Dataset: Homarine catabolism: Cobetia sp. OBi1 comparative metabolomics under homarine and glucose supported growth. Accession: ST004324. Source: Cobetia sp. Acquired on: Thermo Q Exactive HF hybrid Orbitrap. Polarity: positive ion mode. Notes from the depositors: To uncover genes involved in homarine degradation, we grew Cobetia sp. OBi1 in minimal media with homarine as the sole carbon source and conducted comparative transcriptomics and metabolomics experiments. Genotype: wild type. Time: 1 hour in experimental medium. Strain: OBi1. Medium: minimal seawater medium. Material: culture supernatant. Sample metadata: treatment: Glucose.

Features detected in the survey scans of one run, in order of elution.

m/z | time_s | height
101.060 | 181 | 2.0e4
162.103 | 181 | 2.0e4
349.166 | 181 | 1.9e4
164.054 | 181 | 1.8e4
163.098 | 182 | 4.0e4
97.065 | 182 | 2.9e4
709.516 | 182 | 2.6e4
156.139 | 182 | 2.6e4
153.091 | 182 | 2.4e4
121.029 | 182 | 2.3e4
236.074 | 182 | 2.2e4
386.977 | 182 | 2.1e4
187.145 | 183 | 2.5e4
169.097 | 183 | 2.5e4
316.285 | 183 | 2.4e4
202.144 | 183 | 2.1e4
100.040 | 183 | 2.1e4
176.002 | 184 | 3.3e4
175.098 | 184 | 2.9e4
171.067 | 184 | 2.8e4
318.301 | 184 | 2.5e4
126.046 | 184 | 2.4e4
286.118 | 184 | 2.2e4
384.359 | 184 | 2.1e4
219.171 | 184 | 2.0e4
182.082 | 184 | 1.8e4
162.055 | 185 | 1.5e5
371.093 | 185 | 2.7e4
205.061 | 185 | 2.5e4
297.042 | 185 | 1.9e4
416.215 | 185 | 1.9e4
189.114 | 185 | 2.7e4
154.123 | 185 | 2.6e4
209.103 | 185 | 2.4e4
167.082 | 185 | 2.2e4
288.944 | 187 | 2.7e4
202.217 | 187 | 2.1e4
344.300 | 187 | 2.1e4
127.062 | 188 | 2.3e4
71.050 | 188 | 2.2e4
